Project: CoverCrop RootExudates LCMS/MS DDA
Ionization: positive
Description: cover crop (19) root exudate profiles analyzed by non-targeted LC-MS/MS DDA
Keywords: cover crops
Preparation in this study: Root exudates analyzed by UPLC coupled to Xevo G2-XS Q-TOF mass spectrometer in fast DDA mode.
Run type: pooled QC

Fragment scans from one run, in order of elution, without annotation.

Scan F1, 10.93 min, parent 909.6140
abundant: 909.615
less abundant: 478.286 893.551
low abundance: 278.966 481.276 520.366 571.136 589.867 618.053 653.291 678.198 683.402 710.493 880.466

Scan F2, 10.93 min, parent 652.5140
abundant: 270.206 270.215 383.326 383.342
less abundant: 188.128 354.273 377.139 384.334 414.868 436.891 453.938 513.441 534.365 613.227

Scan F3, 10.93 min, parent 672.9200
abundant: 91.079 187.111 304.715 348.183 387.188 432.288 464.310 506.232 538.617 550.613 576.303 591.333 620.474 665.397

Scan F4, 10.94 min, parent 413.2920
abundant: 95.099 133.094 157.108 189.057 279.219 293.207 301.111 308.959 310.304 329.237 360.259 372.258 373.212 395.195

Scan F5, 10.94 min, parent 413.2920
abundant: 81.075 95.086 242.092 253.768 278.032 301.103 301.118 308.313 315.164 315.177 373.162 375.261 396.418 396.434

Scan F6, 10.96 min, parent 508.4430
abundant: 95.085 256.268 426.400 427.408
less abundant: 87.044 133.090 138.092 156.100 272.228 307.153 327.259 413.820 452.070 467.315

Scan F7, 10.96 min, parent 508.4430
abundant: 95.089 138.094 426.398
less abundant: 96.090 110.069 124.080 133.088 156.101 205.160 228.161 333.205 408.382 427.404 467.306

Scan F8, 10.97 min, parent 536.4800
abundant: 117.094 239.763 253.038 255.235 385.182 396.394 406.345 414.819 436.413 439.303 444.081 450.436 451.489 497.341

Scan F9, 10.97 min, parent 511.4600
abundant: 133.087 234.898 256.245 257.280 258.234 281.251 282.254 285.207 369.298 385.199 414.260 454.393 472.317 502.351

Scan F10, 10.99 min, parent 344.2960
abundant: 121.026 123.032 123.084 163.063 177.066 182.110 203.155 241.167 258.217 304.084 304.174 322.209 327.160 328.204

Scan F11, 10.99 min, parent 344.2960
abundant: 119.089 120.069 151.145 171.133 243.188 256.125 257.221 262.222 281.010 286.233 299.240 303.257 303.274 327.197

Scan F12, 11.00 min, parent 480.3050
abundant: 140.079 156.058 168.067 183.079 207.073 220.142 224.098 319.183 355.294 401.312 439.324 440.140
less abundant: 319.164 368.141

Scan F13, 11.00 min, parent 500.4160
abundant: 377.165 379.153 379.167 418.373
less abundant: 133.100 167.091 255.237 329.191 375.150 385.185 419.361 419.376 461.290 461.307

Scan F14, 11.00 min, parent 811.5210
abundant: 811.526
less abundant: 207.059 255.103 432.338 459.265 462.022 586.963 628.902 670.878 684.034 692.050 765.126 766.872 777.108

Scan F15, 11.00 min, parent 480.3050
abundant: 115.974 154.052 156.056 157.064 168.060 168.075 207.037 296.284 313.058 318.174 319.156 319.172 320.163 478.432

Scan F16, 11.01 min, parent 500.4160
abundant: 332.303 418.371 419.374
less abundant: 272.835 295.176 379.157 379.171 381.256 385.181 397.178 443.268 451.268 459.376 491.877

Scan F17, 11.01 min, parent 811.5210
abundant: 811.526
less abundant: 466.229 481.318 491.258 499.740 554.330 571.927 573.300 603.607 630.329 641.195 734.236 735.905 784.491

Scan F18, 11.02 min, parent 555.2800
abundant: 84.006 93.076 99.083 127.093 327.194 378.269 385.173 386.198 445.948 470.406 510.284 538.495 546.486
less abundant: 377.230

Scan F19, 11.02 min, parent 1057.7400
abundant: 1057.726
less abundant: 569.754
low abundance: 133.989 679.459 794.394 865.407 976.982 997.159 1028.059 1031.861 1036.836 1037.336 1041.036 1049.626

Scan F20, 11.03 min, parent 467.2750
abundant: 385.181
less abundant: 155.028 155.036 313.269 314.284 386.181 423.230 427.246
low abundance: 123.119 158.124 224.945 331.234 387.184 441.174

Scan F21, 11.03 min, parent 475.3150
abundant: 457.326 458.330
less abundant: 351.801 457.355 458.356
low abundance: 111.124 145.053 195.118 279.102 315.168 394.186 402.325 403.271 472.753

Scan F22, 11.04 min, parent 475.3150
abundant: 457.323 457.343 458.334 475.311
less abundant: 457.268
low abundance: 107.054 125.098 150.143 162.147 245.088 347.295 413.339 435.217 448.780

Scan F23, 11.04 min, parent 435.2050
abundant: 355.288
less abundant: 112.122 123.084 145.101 152.105 187.054 258.092 259.173 262.062 322.258 325.227 326.109 395.115 395.227

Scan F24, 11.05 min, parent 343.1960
abundant: 131.069 160.108 181.105 182.989 204.173 216.140 227.105 230.057 257.224 260.889 272.240 281.216 302.263 325.220

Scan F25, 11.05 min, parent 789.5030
abundant: 789.507
less abundant: 401.161 403.187 503.311 591.341 618.332 773.585 778.461
low abundance: 216.252 485.297 588.366 641.591 656.080 708.153

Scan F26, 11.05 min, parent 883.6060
abundant: 883.607
less abundant: 383.183 393.185 415.317 521.431 523.400 651.604 677.261 753.820 800.488 800.930 817.531 850.829 869.103

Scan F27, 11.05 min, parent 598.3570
abundant: 238.123 304.204 383.074 386.189 413.312 445.918 460.251 468.388 498.795 512.288 524.246 555.288 577.348 580.517

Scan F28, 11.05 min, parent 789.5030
abundant: 89.065 113.073 265.180 271.261 473.311 519.361 540.354 772.415 773.557
less abundant: 57.063 161.122 450.169 506.334 773.247

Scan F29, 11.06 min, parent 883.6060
abundant: 805.518 883.610
less abundant: 325.148 422.238 447.952 519.103 564.248 622.539 676.444 705.011 713.310 761.111 843.376 875.549

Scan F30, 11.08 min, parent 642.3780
abundant: 116.080 133.087 219.110 223.127 261.234 343.335 381.180 514.461 533.296 543.851 574.123 600.562 601.386 614.377

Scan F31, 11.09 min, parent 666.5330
abundant: 85.063 230.931 359.171 411.374 428.223 441.235 442.291 484.738 488.169 510.950 549.267 593.293 636.369 649.394

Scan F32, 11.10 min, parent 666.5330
abundant: 252.137 266.213 284.226 383.332 388.194 390.328 404.262 430.371 464.441 476.768 553.309 569.507 576.690 584.249

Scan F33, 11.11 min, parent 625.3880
abundant: 112.109 181.166 310.940 573.343 593.354 625.380
less abundant: 115.107 244.150 335.184 380.004 455.402 483.229 580.341 585.006

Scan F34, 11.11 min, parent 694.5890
abundant: 538.450 666.751 694.594
less abundant: 224.238 299.246 397.464 397.920 415.245 428.317 503.716 509.217 539.453 654.248 672.805

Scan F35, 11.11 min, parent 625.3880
abundant: 159.137 161.029 175.139 177.115 322.179 322.201 369.090 398.377 419.257 425.163 482.152 591.378 625.392
less abundant: 325.250

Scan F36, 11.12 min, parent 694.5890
abundant: 224.235 545.151 553.406 574.465 580.348 612.967 660.610
less abundant: 397.218 451.250 469.158 539.456 622.324 654.243 685.415

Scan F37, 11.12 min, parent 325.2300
abundant: 99.032 99.104 109.104 123.120 126.142 140.146 149.129 175.119 184.129 200.217 221.109 267.003 268.991 285.105

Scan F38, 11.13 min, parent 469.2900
abundant: 179.137 231.252 245.139 283.259 295.157 348.209 355.237 359.238 379.196 387.179 429.191 429.231 429.297 451.844

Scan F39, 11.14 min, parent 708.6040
abundant: 224.235 225.245 552.465 553.480 708.596
less abundant: 112.106 238.258 401.051 558.965 569.465 571.331 588.995 623.494 691.298

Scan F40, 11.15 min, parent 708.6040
abundant: 708.606
less abundant: 224.236 239.034 314.285 378.263 566.487 567.479 575.713 645.252 652.209 667.379 668.242 668.365 679.906

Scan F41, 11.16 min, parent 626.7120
abundant: 480.308 494.460 626.714
less abundant: 186.114 281.113 283.268 315.132 385.179 435.374 449.317 477.050 581.101 609.353 610.411

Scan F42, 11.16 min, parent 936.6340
abundant: 234.106 584.359 602.355 620.357 620.379 936.647
less abundant: 173.045 371.186 473.313 620.917 700.429 706.503 839.237 908.069

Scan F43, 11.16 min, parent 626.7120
abundant: 514.045 626.712
less abundant: 164.109 272.970 283.264 306.904 399.280 408.373 412.799 452.938 494.395 565.345 596.433 618.473

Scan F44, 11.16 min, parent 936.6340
abundant: 234.102 620.368
less abundant: 216.090 235.104 311.161 621.344 621.370 627.183 822.898 827.491 887.169 896.949 901.870 916.219

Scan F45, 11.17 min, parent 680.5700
abundant: 510.421
less abundant: 138.129 265.155 368.329 446.205 463.280 511.423 576.969 640.359 658.912 671.434
low abundance: 510.454 562.059 578.610

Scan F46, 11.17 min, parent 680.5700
abundant: 510.417 511.423
less abundant: 151.082 283.266 313.286 325.106 327.267 403.293 469.097 500.306 510.444 533.879 620.491 635.887

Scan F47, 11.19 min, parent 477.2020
abundant: 279.066 389.178
less abundant: 111.119 280.069 280.080 390.176 392.233 449.348
low abundance: 119.053 139.915 170.892 262.922 459.205 459.417

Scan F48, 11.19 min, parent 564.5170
abundant: 224.237
less abundant: 142.160 225.244
low abundance: 191.077 210.223 224.121 225.258 327.009 394.385 441.809 451.450 493.474 525.086 542.291

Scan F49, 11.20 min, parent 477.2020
abundant: 111.118 279.063 279.080 280.068
less abundant: 128.125 171.005 186.091 280.078 389.171 390.179 433.299 436.233 437.251 437.281

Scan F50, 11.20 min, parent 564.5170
abundant: 224.236 441.812
less abundant: 123.004 201.125 225.242 240.243 281.041 385.185 408.370 408.383 408.402 409.391 442.796 483.142

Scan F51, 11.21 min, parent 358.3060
abundant: 83.088 116.051 117.091 147.005 158.111 171.121 196.086 203.091 205.093 225.124 231.092 244.114 317.166 317.308

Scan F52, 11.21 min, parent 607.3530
abundant: 135.116 202.102 214.147 235.125 322.983 329.304 450.430 477.746 490.291 523.860 533.345 547.249 567.173 598.422

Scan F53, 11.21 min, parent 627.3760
abundant: 111.044 137.086 219.148 221.197 279.097 298.102 368.167 416.313 452.344 489.281 543.959 553.275 563.891 581.072

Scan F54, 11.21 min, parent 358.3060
abundant: 93.077 116.057 119.082 130.069 191.153 217.158 219.115 221.034 226.071 240.266 246.073 266.200 318.277 330.155

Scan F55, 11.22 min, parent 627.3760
abundant: 203.112 211.155 369.000 401.146 417.246 424.984 463.279 499.092 501.270 523.273 545.440 588.015 606.389 609.430

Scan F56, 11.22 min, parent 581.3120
abundant: 89.060 175.140 183.104 300.125 309.202 388.173 417.262 449.283 449.297 466.300 505.246 540.292 546.388 564.289

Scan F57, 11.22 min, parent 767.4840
abundant: 767.495
less abundant: 540.498
low abundance: 125.095 370.221 448.732 568.422 568.458 602.175 618.265 686.381 691.435 698.348 734.515 749.583

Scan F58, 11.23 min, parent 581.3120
abundant: 95.088 138.093 152.089 159.140 281.061 282.203 325.095 435.281 449.294 456.208 474.818 483.361 522.369 535.339

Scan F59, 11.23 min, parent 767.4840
abundant: 767.488
less abundant: 642.374 652.186
low abundance: 191.128 404.128 419.320 480.221 591.643 675.696 691.354 712.924 753.000 756.131 758.078

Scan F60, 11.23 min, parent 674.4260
abundant: 203.117 218.985 408.380 452.292 475.191 512.441 520.303 533.841 568.701 615.797 629.156 630.377 639.130 669.805

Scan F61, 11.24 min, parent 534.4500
abundant: 129.086 140.066 210.114 321.152 363.786 415.035 451.778 453.125 461.236 465.330 495.247 498.410 505.184 534.449

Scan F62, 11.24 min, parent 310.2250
abundant: 158.153 248.128 270.280 310.225
less abundant: 100.083 121.101 131.102 148.078 151.076 196.111 198.112 229.156 241.088 296.178

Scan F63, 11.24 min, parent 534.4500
abundant: 210.159 227.133 256.266 287.128 309.168 341.986 363.798 380.961 388.304 408.785 411.827 420.343 454.431 460.371

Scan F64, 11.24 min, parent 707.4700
abundant: 204.109 490.279 707.476
less abundant: 238.256 309.281 391.236 429.267 489.437 524.357 529.184 538.454 564.639 645.775 702.415

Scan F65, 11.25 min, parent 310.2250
abundant: 158.151 158.157 198.191 270.274 270.286
less abundant: 60.048 121.108 143.094 156.826 181.919 186.132 187.064 209.131 251.116

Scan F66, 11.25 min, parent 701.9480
abundant: 701.957
low abundance: 133.085 145.123 368.210 385.187 495.053 497.310 570.639 582.712 619.469 619.987 629.351 685.255 693.395

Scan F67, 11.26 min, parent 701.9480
abundant: 125.085 202.123 207.106 235.006 297.192 335.199 391.296 544.182 571.467 623.537 629.397 638.705 661.321 697.145

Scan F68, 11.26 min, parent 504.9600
abundant: 115.084 158.955 211.104 240.233 277.300 301.114 357.281 374.883 462.366 464.315 465.281 465.332 487.332
less abundant: 240.224

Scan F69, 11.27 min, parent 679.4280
abundant: 59.049 145.122 174.083 175.135 297.178 323.259 337.173 529.764 531.323 536.899 550.476 567.933 639.346 643.179

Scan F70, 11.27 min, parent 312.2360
abundant: 158.149 159.156 271.281
less abundant: 81.072 93.032 141.995 151.157 158.159 159.165 168.962 171.104 177.167 188.105 272.291

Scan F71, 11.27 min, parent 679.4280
abundant: 246.124 272.161 347.229 361.796 365.100 403.983 427.240 437.138 442.775 444.305 578.754 606.823 616.810 645.882

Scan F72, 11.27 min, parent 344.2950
abundant: 131.085 189.154 220.217 248.143 257.996 258.220 264.276 287.154 287.194 303.253 303.268 304.129 326.265 344.298

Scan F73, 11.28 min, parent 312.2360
abundant: 158.157 159.156 271.286 271.294
less abundant: 83.087 95.083 123.084 159.166 207.094 230.136 254.181 266.153 268.219 270.284

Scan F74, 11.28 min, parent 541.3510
abundant: 323.149 410.252 501.252 501.354
less abundant: 124.050 245.035 258.126 274.094 274.168 343.159 357.149 379.163 481.294 503.310

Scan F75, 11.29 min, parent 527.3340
abundant: 212.258 283.264 296.173 327.201 332.015 343.222 353.252 385.187 424.213 430.339 445.824 475.283 487.378 510.294

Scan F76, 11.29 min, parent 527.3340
abundant: 89.063 89.068 177.115 197.218 283.264 321.155 359.672 371.812 385.192 483.295
less abundant: 252.197 318.303 499.423 510.275

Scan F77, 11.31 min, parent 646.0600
abundant: 114.080 169.050 186.120 229.081 381.331 395.177 447.249 447.332 464.887 558.340 559.810 590.400 604.479 604.940

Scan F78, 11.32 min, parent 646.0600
abundant: 646.066
less abundant: 133.059 266.174 303.197 335.194 487.825 501.304 585.515 613.406 613.939
low abundance: 233.111 269.227 460.409 517.874

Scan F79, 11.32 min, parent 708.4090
abundant: 263.090 305.294 392.226 407.152 415.271 538.468 554.396 555.165 567.470 567.488 588.316 630.681 679.418 691.369

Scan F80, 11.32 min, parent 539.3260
abundant: 103.053 137.103 227.135 257.272 264.189 327.283 409.190 479.372 487.827 497.348 499.230 503.307 515.668 523.807

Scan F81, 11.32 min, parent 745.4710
abundant: 745.479
less abundant: 133.099 193.116 281.180 356.305 394.236 473.391 519.181 578.777 587.396 619.331 634.459 668.383 710.453

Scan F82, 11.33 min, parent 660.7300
abundant: 543.498 641.089 660.740
less abundant: 140.075 302.985 337.137 421.277 455.343 490.818 555.502 561.418 602.737 603.303 644.560

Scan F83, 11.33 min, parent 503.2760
abundant: 173.019 173.027 191.033 196.137 301.210 375.246 375.260
less abundant: 135.003 135.086 191.018 203.153 366.270 458.298 467.300

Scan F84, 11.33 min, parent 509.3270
abundant: 103.045 171.141 175.008 197.097 211.094 243.115 259.164 265.105 330.155 370.794 371.272 382.366 418.946 491.324

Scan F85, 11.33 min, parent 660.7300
abundant: 103.079 233.175 363.048 403.686 431.821 435.307 463.219 561.353 561.406 576.362 603.339 615.321 620.354 652.925

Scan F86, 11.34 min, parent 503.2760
abundant: 191.031 301.216 375.247
less abundant: 129.024 137.019 157.094 173.019 247.055 265.071 364.443 385.257 419.133 421.298 462.362

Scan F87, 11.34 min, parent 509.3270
abundant: 87.047 133.094 193.013 196.101 245.117 247.102 252.177 267.212 297.230 327.114 386.816 395.358 464.321 469.374

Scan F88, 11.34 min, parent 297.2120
abundant: 79.056 93.075 95.052 109.068 135.087 249.020 257.266 265.027 279.187
less abundant: 57.070 99.969 137.136 170.997 255.141

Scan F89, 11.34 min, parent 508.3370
abundant: 71.088 109.102 117.963 123.075 195.064 196.100 221.237 303.025 322.227 335.220 422.319 426.398 467.218 475.245

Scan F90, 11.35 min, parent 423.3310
abundant: 136.111 171.075 288.270 306.273 306.285 383.205
less abundant: 95.087 128.071 135.123 141.167 152.142 279.025 306.301 396.279

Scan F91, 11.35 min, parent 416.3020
abundant: 376.326
less abundant: 105.042 138.097 147.123 159.099 245.074 289.840 307.197 317.791 335.842 340.316 359.160 378.456 416.302
